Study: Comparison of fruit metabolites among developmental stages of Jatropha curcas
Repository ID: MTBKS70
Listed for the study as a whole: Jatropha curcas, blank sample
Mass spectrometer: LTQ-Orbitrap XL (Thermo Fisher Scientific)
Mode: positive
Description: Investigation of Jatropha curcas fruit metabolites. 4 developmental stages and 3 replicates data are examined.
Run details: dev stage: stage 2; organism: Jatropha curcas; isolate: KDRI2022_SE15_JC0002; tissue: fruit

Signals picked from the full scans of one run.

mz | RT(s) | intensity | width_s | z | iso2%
264.039 | 849 | 2.0e5 | 11 | 2 | -
1001.198 | 849 | 1.7e5 | 7 | 1 | -
613.098 | 849 | 1.2e5 | 9 | 1 | -
386.068 | 849 | 1.2e5 | 11 | - | -
121.028 | 849 | 1.2e5 | 11 | - | -
508.097 | 849 | 1.1e5 | 7 | 2 | -
305.123 | 849 | 1.1e5 | 11 | - | -
162.523 | 849 | 9.9e4 | 15 | - | -
111.044 | 849 | 8.6e4 | 11 | - | -
275.076 | 849 | 7.1e4 | 19 | - | -
606.166 | 850 | 3.4e5 | 7 | 1 | -
149.060 | 850 | 1.7e5 | 9 | - | -
283.021 | 850 | 1.6e5 | 18 | - | -
153.018 | 850 | 1.2e5 | 9 | - | -
311.123 | 850 | 1.0e5 | 11 | - | -
314.047 | 850 | 9.0e4 | 11 | - | -
1101.214 | 850 | 8.9e4 | 7 | - | -
436.076 | 850 | 8.9e4 | 9 | - | -
153.017 | 850 | 8.1e4 | 11 | - | -
489.123 | 850 | 7.7e4 | 7 | - | -
543.043 | 850 | 7.5e4 | 9 | - | -
274.176 | 850 | 6.4e4 | 7 | - | -
191.034 | 850 | 6.2e4 | 11 | - | -
485.050 | 852 | 2.0e5 | 9 | - | -
683.103 | 852 | 1.9e5 | 7 | 1 | -
706.182 | 852 | 1.3e5 | 9 | 1 | -
467.082 | 852 | 1.2e5 | 13 | 1 | -
439.045 | 852 | 1.0e5 | 7 | - | -
664.171 | 852 | 1.0e5 | 7 | - | -
415.045 | 852 | 8.3e4 | 9 | - | -
982.452 | 852 | 6.5e4 | 13 | 2 | -
345.091 | 852 | 6.4e4 | 7 | - | -
260.160 | 854 | 1.5e5 | 9 | - | -
288.191 | 854 | 1.2e5 | 9 | - | -
609.066 | 856 | 4.7e5 | 7 | 1 | -
290.171 | 856 | 2.4e5 | 13 | 1 | -
709.082 | 856 | 1.7e5 | 7 | 1 | -
320.134 | 856 | 1.0e5 | 9 | - | -
389.203 | 856 | 7.7e4 | 9 | - | -
317.182 | 858 | 3.7e5 | 9 | - | -
418.170 | 858 | 2.5e5 | 7 | 1 | -
171.029 | 858 | 2.4e5 | 13 | - | -
1123.677 | 858 | 1.5e5 | 64 | 1 | -
246.145 | 858 | 1.5e5 | 9 | - | -
182.081 | 858 | 1.3e5 | 7 | - | -
173.076 | 858 | 1.3e5 | 7 | - | -
345.144 | 858 | 1.3e5 | 11 | - | -
401.029 | 858 | 1.1e5 | 11 | - | -
483.112 | 858 | 1.1e5 | 11 | - | -
231.029 | 858 | 6.5e4 | 9 | - | -
325.089 | 858 | 6.4e4 | 9 | - | -
535.029 | 860 | 5.6e5 | 11 | 1 | -
383.019 | 860 | 5.1e5 | 11 | 1 | 5
544.261 | 860 | 2.5e5 | 9 | 1 | -
181.073 | 860 | 2.4e5 | 5 | 2 | -
367.150 | 860 | 1.8e5 | 7 | - | -
605.272 | 860 | 1.7e5 | 9 | 3 | -
307.001 | 860 | 1.6e5 | 11 | - | -
348.176 | 860 | 1.6e5 | 11 | - | -
705.051 | 860 | 1.5e5 | 9 | 1 | -
186.076 | 860 | 1.1e5 | 28 | 1 | -
365.008 | 860 | 1.1e5 | 11 | - | -
146.018 | 860 | 1.1e5 | 11 | - | -
182.985 | 860 | 1.1e5 | 13 | - | -
416.250 | 860 | 9.8e4 | 7 | - | -
141.959 | 860 | 8.3e4 | 15 | - | -
288.173 | 860 | 6.6e4 | 9 | - | -
361.139 | 860 | 6.5e4 | 7 | - | -
301.050 | 861 | 3.1e5 | 17 | 1 | -
504.171 | 861 | 1.8e5 | 11 | 1 | -
469.134 | 861 | 1.3e5 | 13 | 1 | -
320.181 | 861 | 1.3e5 | 9 | - | -
391.218 | 861 | 1.2e5 | 9 | - | -
487.144 | 861 | 1.1e5 | 11 | - | -
545.071 | 861 | 1.1e5 | 13 | 1 | -
166.531 | 861 | 8.2e4 | 13 | - | -
375.187 | 861 | 6.9e4 | 9 | - | -
219.134 | 863 | 3.4e5 | 9 | - | -
359.229 | 863 | 1.0e5 | 9 | - | -
362.192 | 865 | 2.3e5 | 8 | 1 | -
465.102 | 865 | 1.9e5 | 19 | 1 | -
159.065 | 865 | 1.4e5 | 10 | - | -
318.202 | 865 | 1.3e5 | 8 | - | -
275.832 | 865 | 1.2e5 | 8 | 3 | -
483.113 | 865 | 1.2e5 | 6 | - | -
177.076 | 865 | 7.8e4 | 8 | - | -
413.038 | 867 | 5.9e5 | 8 | 1 | -
333.081 | 867 | 2.7e5 | 8 | - | -
607.017 | 867 | 2.4e5 | 10 | 1 | -
180.087 | 867 | 1.1e5 | 12 | - | -
350.108 | 867 | 1.0e5 | 10 | - | -
274.176 | 867 | 9.9e4 | 10 | - | -
260.043 | 867 | 9.3e4 | 10 | - | -
435.020 | 867 | 6.9e4 | 10 | - | -
507.984 | 867 | 6.8e4 | 10 | - | -
450.994 | 867 | 6.8e4 | 8 | - | -
304.150 | 867 | 6.7e4 | 8 | - | -
842.096 | 869 | 3.7e5 | 10 | 1 | -
478.023 | 869 | 1.5e5 | 8 | - | -
483.002 | 869 | 1.3e5 | 10 | - | -
